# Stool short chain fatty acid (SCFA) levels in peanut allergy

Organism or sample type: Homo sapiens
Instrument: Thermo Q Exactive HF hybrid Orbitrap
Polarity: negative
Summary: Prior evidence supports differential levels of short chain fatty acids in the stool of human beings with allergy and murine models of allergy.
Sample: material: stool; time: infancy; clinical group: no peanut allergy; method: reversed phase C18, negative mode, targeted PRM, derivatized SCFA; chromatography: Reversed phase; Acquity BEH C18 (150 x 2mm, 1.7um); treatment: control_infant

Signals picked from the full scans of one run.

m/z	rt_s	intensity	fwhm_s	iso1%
324.8594	440	8.8e3	65	-
278.0788	440	7.1e3	3	-
304.9180	441	8.9e3	42	-
269.0424	441	7.0e3	9	-
323.6229	441	2.0e4	3	33
166.9262	441	1.1e4	43	-
334.0689	441	5.5e3	1	-
260.0049	442	6.0e3	19	-
154.0139	442	6.1e3	11	-
177.8650	442	5.4e3	7	-
332.1218	442	1.2e4	4	-
399.9208	442	6.5e3	37	-
307.8566	442	5.5e3	12	-
384.9951	442	5.4e3	10	-
158.0816	442	5.2e3	2	-
170.9869	443	1.1e4	14	-
281.0260	443	8.5e3	56	-
233.0044	443	6.3e3	3	-
345.8648	443	5.2e3	3	-
359.1410	443	1.0e4	4	-
265.8904	443	1.6e4	67	-
237.8977	443	5.4e3	5	-
417.0015	444	5.2e3	7	-
369.0199	444	5.1e3	7	-
317.1512	444	1.3e4	2	-
340.0227	444	1.6e4	3	-
190.9932	444	6.2e3	2	-
202.9182	444	5.7e3	8	-
309.8802	445	6.7e3	46	-
305.9184	445	6.3e3	14	-
261.8929	445	5.9e3	17	-
298.8879	445	5.8e3	9	-
199.0974	445	1.0e4	8	-
174.9140	445	9.2e3	12	-
293.1262	445	7.3e3	2	-
233.0045	445	7.2e3	2	-
329.0073	445	5.9e3	25	-
203.1479	445	5.2e3	2	-
453.2870	445	1.6e4	3	-
310.1052	445	6.0e3	3	-
314.8746	445	6.0e3	25	-
407.2813	445	5.8e3	1	-
193.0504	445	5.7e3	7	-
155.0119	446	6.2e3	33	-
190.9934	446	6.9e3	5	-
370.8872	446	5.8e3	30	-
377.8445	446	5.2e3	5	-
313.0124	446	6.2e3	3	-
256.8468	447	5.6e3	5	-
263.0153	447	5.3e3	20	-
214.0486	447	5.2e3	4	-
195.0248	447	7.3e3	64	-
158.0816	447	5.5e3	4	-
364.8786	447	6.5e3	5	-
251.8225	447	6.0e3	18	-
325.0982	447	1.4e4	2	-
210.0519	447	1.1e4	3	-
155.8650	447	5.4e3	4	-
299.0270	448	1.1e4	3	-
363.0433	448	9.7e3	2	-
164.9283	448	7.8e3	1	-
194.8554	448	5.6e3	4	-
332.9227	448	5.2e3	7	-
219.8455	448	9.0e3	49	-
411.8556	448	5.1e3	3	-
202.9936	448	5.7e3	6	-
328.0616	449	9.7e3	3	-
252.9945	449	6.0e3	41	-
229.9374	449	5.7e3	18	-
322.1958	449	6.1e3	6	-
387.0108	449	5.6e3	11	-
231.0089	450	5.1e3	22	-
225.0156	450	6.0e3	2	-
259.8564	450	5.5e3	24	-
172.9292	450	5.2e3	3	-
218.9824	450	5.1e3	17	-
382.9748	450	1.5e4	4	-
236.7591	450	6.1e3	5	-
205.0118	450	5.9e3	9	-
256.8467	450	5.7e3	7	-
235.8611	451	1.9e4	12	-
202.9936	451	5.1e3	7	-
384.9726	451	9.3e3	3	-
294.0739	451	6.2e3	2	-
154.0139	451	6.1e3	14	-
307.8566	451	5.5e3	4	-
477.0121	451	1.5e4	3	-
287.0811	451	1.4e4	3	-
400.0770	451	1.3e4	3	-
456.1900	451	1.1e4	4	-
404.0200	451	8.4e3	3	-
446.9258	451	7.6e3	2	-
458.9520	451	6.9e3	2	-
327.8599	451	5.9e3	38	-
263.0153	451	5.6e3	2	-
174.9982	452	9.3e3	3	-
456.9548	452	8.7e3	3	-
448.9230	452	8.6e3	3	-
230.9001	452	6.9e3	27	-
344.0423	452	5.2e3	3	-
287.9133	452	5.1e3	10	-
256.9555	452	5.1e3	9	-
422.0594	452	5.2e3	2	-
348.9910	452	1.1e4	3	-
164.9283	452	7.7e3	3	-
267.8874	452	5.5e3	15	-
212.9108	452	5.3e3	7	-
204.0413	452	5.9e3	3	-
230.0243	452	5.5e3	2	-
292.9873	453	5.9e3	13	-
203.1479	453	1.6e4	3	-
362.8764	453	1.3e4	66	-
190.9933	453	8.2e3	6	-
180.8125	453	5.9e3	15	-
301.0321	453	5.1e3	6	-
178.0664	453	8.1e3	38	-
307.8755	453	6.0e3	4	-
242.8749	453	5.5e3	17	-
322.8875	453	7.6e3	64	-
158.0816	454	7.1e3	11	-
157.0500	454	7.0e3	53	-
177.8650	454	5.5e3	6	-
208.0362	454	2.1e4	3	-
296.8908	454	1.0e4	66	-
197.0283	454	5.9e3	3	-
345.0386	454	6.6e3	27	-
439.1017	454	6.6e3	1	-
275.9066	454	9.6e3	25	-
164.8970	454	5.4e3	9	-
266.9904	454	5.2e3	2	-
436.8781	455	5.9e3	26	-
218.9825	455	5.4e3	5	-
164.0347	455	5.2e3	8	-
411.8556	455	5.1e3	3	-
170.9870	455	1.3e4	13	-
332.9227	455	5.8e3	9	-
235.9909	456	1.8e4	9	-
164.9283	456	8.7e3	4	-
291.8656	456	6.7e3	5	-
177.8443	456	5.3e3	7	-
307.8566	456	5.1e3	4	-
172.9292	456	6.0e3	8	-
288.9010	456	5.3e3	2	-
372.9031	456	5.2e3	3	-
264.9947	456	5.7e3	8	-
240.0450	456	5.6e3	3	-
168.9805	457	6.0e3	6	-
181.0114	457	6.0e3	20	-
301.1451	457	5.8e3	1	-
177.0400	457	7.4e3	65	-
160.9822	458	6.0e3	52	-
259.8565	458	6.1e3	24	-
196.8946	458	6.0e3	7	-
305.0072	458	5.3e3	9	-
331.0030	458	5.9e3	5	-
229.9012	458	5.6e3	5	-
321.9122	458	5.5e3	8	-
295.0416	458	5.4e3	2	-
205.0119	458	5.4e3	6	-
185.0274	459	5.7e3	6	-
179.0345	459	1.3e4	27	-
235.8617	459	1.9e4	9	-
190.9934	459	1.1e4	14	-
315.0080	459	5.4e3	5	-
315.8338	460	1.1e4	63	-
384.9951	460	6.1e3	5	-
488.8298	460	5.5e3	11	-
283.9547	460	5.5e3	6	-
262.9765	460	2.1e4	23	-
195.9243	460	5.2e3	3	-
385.1700	460	7.5e3	2	-
174.9144	461	9.4e3	9	-
207.8777	461	7.9e3	9	-
174.9982	461	7.7e3	3	-
155.8650	461	5.7e3	5	-
327.8599	461	5.9e3	19	-
339.9092	462	6.0e3	26	-
174.8286	462	5.1e3	3	-
211.9925	462	5.8e3	4	-
196.0249	462	5.6e3	6	-
324.9936	462	5.1e3	11	-
180.8125	463	5.4e3	7	-
222.0521	463	1.6e4	4	-
221.9029	463	1.1e4	66	-
420.2152	463	7.8e3	3	-
291.8843	463	6.8e3	18	-
196.8946	463	6.0e3	2	-
364.8786	463	5.5e3	6	-
317.0235	463	5.3e3	6	-
185.0274	463	5.3e3	3	-
170.9870	463	1.2e4	8	-
288.0446	463	1.0e4	3	-
226.9004	463	8.3e3	18	-
277.0159	463	7.2e3	2	-
289.0418	463	6.8e3	3	-
242.0387	463	7.3e3	2	-
243.0360	463	5.2e3	1	-
298.8879	464	6.4e3	27	-
263.0154	464	5.6e3	16	-
266.0789	464	2.1e4	4	-
